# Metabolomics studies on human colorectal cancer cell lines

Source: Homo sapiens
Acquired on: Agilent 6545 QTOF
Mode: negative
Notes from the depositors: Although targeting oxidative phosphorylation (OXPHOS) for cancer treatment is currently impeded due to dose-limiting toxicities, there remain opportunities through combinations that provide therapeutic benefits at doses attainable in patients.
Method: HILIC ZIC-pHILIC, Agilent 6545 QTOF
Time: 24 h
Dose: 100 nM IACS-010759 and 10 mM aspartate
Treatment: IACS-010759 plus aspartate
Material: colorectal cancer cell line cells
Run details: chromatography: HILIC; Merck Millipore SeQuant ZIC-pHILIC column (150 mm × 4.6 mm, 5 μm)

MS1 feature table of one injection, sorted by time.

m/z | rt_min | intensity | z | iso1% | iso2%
417.186 | 16.54 | 4.8e3 | - | - | -
99.069 | 16.54 | 2.8e3 | - | - | -
488.026 | 16.54 | 2.6e3 | - | - | -
167.045 | 16.54 | 2.5e3 | - | - | -
659.116 | 16.54 | 2.4e3 | - | - | -
329.117 | 16.54 | 2.3e3 | - | - | -
438.981 | 16.54 | 2.2e3 | - | - | -
469.094 | 16.54 | 2.0e3 | - | - | -
170.061 | 16.54 | 1.9e3 | - | - | -
987.185 | 16.54 | 1.9e3 | - | - | -
614.161 | 16.55 | 5.6e3 | - | - | -
171.002 | 16.55 | 4.8e3 | - | - | -
333.070 | 16.55 | 4.2e3 | - | - | -
330.057 | 16.55 | 2.5e3 | - | - | -
95.953 | 16.55 | 2.4e3 | - | - | -
288.994 | 16.55 | 2.0e3 | - | - | -
283.029 | 16.57 | 9.0e3 | 1 | 20 | -
144.065 | 16.57 | 5.1e3 | - | - | -
366.108 | 16.57 | 4.9e3 | - | - | -
283.048 | 16.57 | 4.8e3 | - | - | -
160.023 | 16.57 | 3.8e3 | - | - | -
680.105 | 16.57 | 3.8e3 | - | - | -
342.025 | 16.57 | 3.0e3 | - | - | -
695.075 | 16.57 | 3.0e3 | - | - | -
366.130 | 16.57 | 2.8e3 | - | - | -
372.043 | 16.57 | 2.8e3 | - | - | -
116.035 | 16.57 | 2.3e3 | - | - | -
181.061 | 16.57 | 2.2e3 | - | - | -
171.077 | 16.57 | 2.1e3 | - | - | -
659.149 | 16.57 | 2.0e3 | - | - | -
463.089 | 16.57 | 1.9e3 | - | - | -
965.205 | 16.57 | 1.9e3 | - | - | -
372.020 | 16.58 | 4.6e3 | - | - | -
189.076 | 16.58 | 4.4e3 | - | - | -
326.036 | 16.58 | 2.6e3 | - | - | -
191.017 | 16.58 | 2.5e3 | - | - | -
257.925 | 16.58 | 2.1e3 | - | - | -
143.061 | 16.59 | 8.3e3 | - | - | -
210.088 | 16.59 | 4.2e3 | - | - | -
262.085 | 16.59 | 3.9e3 | - | - | -
986.183 | 16.59 | 3.6e3 | - | - | -
86.024 | 16.59 | 2.5e3 | - | - | -
160.007 | 16.60 | 5.8e3 | - | - | -
361.027 | 16.60 | 5.2e3 | - | - | -
435.104 | 16.60 | 4.6e3 | - | - | -
1008.166 | 16.60 | 3.3e3 | - | - | -
189.035 | 16.60 | 2.9e3 | - | - | -
216.098 | 16.60 | 2.4e3 | - | - | -
112.040 | 16.60 | 2.2e3 | - | - | -
155.098 | 16.60 | 2.1e3 | - | - | -
228.098 | 16.61 | 8.7e3 | - | - | -
99.057 | 16.61 | 4.8e3 | - | - | -
141.068 | 16.61 | 4.3e3 | - | - | -
964.201 | 16.61 | 3.8e3 | - | - | -
1030.148 | 16.61 | 3.8e3 | - | - | -
177.050 | 16.61 | 3.1e3 | - | - | -
184.109 | 16.61 | 2.7e3 | - | - | -
325.204 | 16.61 | 2.5e3 | - | - | -
310.076 | 16.61 | 2.2e3 | - | - | -
254.077 | 16.62 | 8.2e3 | 1 | 20 | -
242.071 | 16.62 | 6.5e3 | - | - | -
177.034 | 16.62 | 5.6e3 | - | - | -
288.085 | 16.62 | 5.5e3 | - | - | -
99.045 | 16.62 | 3.3e3 | - | - | -
198.088 | 16.62 | 3.2e3 | - | - | -
243.081 | 16.62 | 3.1e3 | - | - | -
615.159 | 16.62 | 2.8e3 | - | - | -
391.092 | 16.62 | 2.3e3 | - | - | -
235.007 | 16.62 | 2.3e3 | - | - | -
366.040 | 16.62 | 2.1e3 | - | - | -
240.160 | 16.62 | 1.9e3 | - | - | -
243.062 | 16.63 | 5.1e3 | - | - | -
228.117 | 16.63 | 4.4e3 | - | - | -
153.066 | 16.63 | 4.0e3 | - | - | -
197.056 | 16.63 | 3.3e3 | - | - | -
162.049 | 16.63 | 3.0e3 | - | - | -
153.082 | 16.63 | 2.5e3 | - | - | -
444.019 | 16.63 | 2.1e3 | - | - | -
477.726 | 16.63 | 2.0e3 | - | - | -
260.088 | 16.64 | 7.3e3 | - | - | -
260.107 | 16.64 | 4.5e3 | - | - | -
529.044 | 16.64 | 3.0e3 | - | - | -
226.082 | 16.64 | 2.1e3 | - | - | -
144.081 | 16.64 | 2.1e3 | - | - | -
155.083 | 16.66 | 4.1e3 | - | - | -
185.056 | 16.66 | 2.4e3 | - | - | -
187.069 | 16.66 | 1.9e3 | - | - | -
351.041 | 16.66 | 1.9e3 | - | - | -
254.097 | 16.67 | 4.6e3 | - | - | -
417.209 | 16.67 | 2.9e3 | - | - | -
353.101 | 16.67 | 2.2e3 | - | - | -
144.046 | 16.68 | 3.9e3 | - | - | -
310.124 | 16.68 | 2.3e3 | - | - | -
115.052 | 16.68 | 2.1e3 | - | - | -
152.534 | 16.68 | 2.1e3 | - | - | -
544.992 | 16.68 | 2.0e3 | - | - | -
204.069 | 16.68 | 1.9e3 | - | - | -
468.127 | 16.69 | 2.7e3 | - | - | -
416.088 | 16.70 | 4.8e3 | - | - | -
170.997 | 16.70 | 4.1e3 | - | - | -
204.052 | 16.70 | 3.6e3 | - | - | -
242.099 | 16.70 | 2.6e3 | - | - | -
339.198 | 16.70 | 2.3e3 | - | - | -
489.141 | 16.70 | 2.2e3 | - | - | -
413.082 | 16.70 | 1.9e3 | - | - | -
382.099 | 16.71 | 4.5e3 | - | - | -
210.105 | 16.71 | 2.5e3 | - | - | -
383.100 | 16.71 | 2.4e3 | - | - | -
130.062 | 16.72 | 3.6e3 | - | - | -
511.122 | 16.72 | 3.2e3 | - | - | -
382.123 | 16.72 | 2.3e3 | - | - | -
331.000 | 16.72 | 2.0e3 | - | - | -
818.202 | 16.72 | 1.9e3 | - | - | -
283.049 | 16.73 | 3.5e3 | - | - | -
255.232 | 16.73 | 2.4e3 | - | - | -
175.024 | 16.75 | 7.7e3 | - | - | -
352.097 | 16.75 | 6.3e3 | - | - | -
175.060 | 16.75 | 3.1e3 | - | - | -
205.052 | 16.75 | 2.7e3 | - | - | -
171.013 | 16.75 | 2.4e3 | - | - | -
234.922 | 16.75 | 2.4e3 | - | - | -
299.023 | 16.76 | 2.5e3 | - | - | -
298.988 | 16.76 | 1.9e3 | - | - | -
71.024 | 16.77 | 7.5e3 | - | - | -
86.011 | 16.77 | 4.1e3 | - | - | -
366.130 | 16.77 | 2.6e3 | - | - | -
110.985 | 16.77 | 2.3e3 | - | - | -
89.037 | 16.78 | 8.3e3 | - | - | -
533.103 | 16.78 | 2.4e3 | - | - | -
217.047 | 16.78 | 2.3e3 | - | - | -
239.021 | 16.78 | 2.1e3 | - | - | -
101.025 | 16.79 | 7.4e3 | - | - | -
113.037 | 16.79 | 5.1e3 | - | - | -
101.037 | 16.79 | 3.5e3 | - | - | -
223.170 | 16.79 | 2.6e3 | - | - | -
115.004 | 16.80 | 4.8e3 | - | - | -
326.034 | 16.80 | 2.9e3 | - | - | -
267.159 | 16.80 | 2.7e3 | - | - | -
122.999 | 16.81 | 3.9e3 | - | - | -
60.994 | 16.81 | 3.7e3 | - | - | -
444.995 | 16.81 | 2.5e3 | - | - | -
380.978 | 16.81 | 2.4e3 | - | - | -
147.030 | 16.82 | 5.4e3 | - | - | -
139.999 | 16.82 | 1.9e3 | - | - | -
244.078 | 16.84 | 6.3e3 | - | - | -
196.054 | 16.84 | 3.4e3 | - | - | -
359.117 | 16.84 | 2.8e3 | - | - | -
418.097 | 16.84 | 2.3e3 | - | - | -
85.030 | 16.85 | 5.9e3 | - | - | -
85.041 | 16.85 | 2.9e3 | - | - | -
178.043 | 16.85 | 2.4e3 | - | - | -
180.952 | 16.85 | 2.2e3 | - | - | -
90.023 | 16.85 | 1.9e3 | - | - | -
123.993 | 16.86 | 3.5e3 | - | - | -
152.012 | 16.86 | 2.1e3 | - | - | -
397.988 | 16.86 | 2.0e3 | - | - | -
95.962 | 16.87 | 8.4e3 | - | - | -
122.985 | 16.88 | 7.2e3 | - | - | -
373.084 | 16.88 | 2.2e3 | - | - | -
182.074 | 16.89 | 6.1e3 | - | - | -
288.075 | 16.90 | 5.2e3 | - | - | -
118.952 | 16.90 | 1.9e3 | - | - | -
351.093 | 16.91 | 2.4e3 | - | - | -
373.081 | 16.93 | 2.1e3 | - | - | -
288.096 | 16.94 | 2.5e3 | - | - | -
257.924 | 16.95 | 2.1e3 | - | - | -
193.035 | 16.96 | 4.4e3 | - | - | -
320.023 | 16.96 | 4.3e3 | - | - | -
368.108 | 16.97 | 2.5e3 | - | - | -
175.042 | 16.98 | 5.0e3 | - | - | -
191.072 | 16.98 | 3.3e3 | - | - | -
367.126 | 16.99 | 8.8e3 | - | - | -
417.095 | 16.99 | 8.3e3 | - | - | -
329.091 | 16.99 | 2.3e3 | - | - | -
148.065 | 17.01 | 6.0e3 | - | - | -
359.043 | 17.01 | 5.7e3 | - | - | -
168.044 | 17.01 | 5.5e3 | - | - | -
129.019 | 17.01 | 3.2e3 | - | - | -
326.030 | 17.01 | 2.8e3 | - | - | -
444.995 | 17.01 | 2.4e3 | - | - | -
315.080 | 17.02 | 8.7e3 | 1 | 17 | -
191.055 | 17.02 | 6.5e3 | 1 | 14 | 38
328.127 | 17.02 | 2.2e3 | - | - | -
315.100 | 17.03 | 5.5e3 | - | - | -
327.129 | 17.03 | 3.4e3 | - | - | -
519.142 | 17.03 | 2.2e3 | - | - | -
293.096 | 17.03 | 1.9e3 | - | - | -
129.038 | 17.04 | 7.4e3 | - | - | -
131.035 | 17.04 | 3.6e3 | - | - | -
103.072 | 17.04 | 3.4e3 | - | - | -
1067.044 | 17.04 | 3.1e3 | - | - | -
130.051 | 17.05 | 7.1e3 | - | - | -
337.062 | 17.05 | 4.4e3 | - | - | -
528.084 | 17.05 | 2.2e3 | - | - | -
276.063 | 17.05 | 1.9e3 | - | - | -
63.963 | 17.05 | 1.9e3 | - | - | -
314.115 | 17.06 | 7.3e3 | - | - | -
84.046 | 17.06 | 3.5e3 | - | - | -
359.067 | 17.06 | 2.6e3 | - | - | -
504.132 | 17.06 | 2.6e3 | 1 | 41 | -
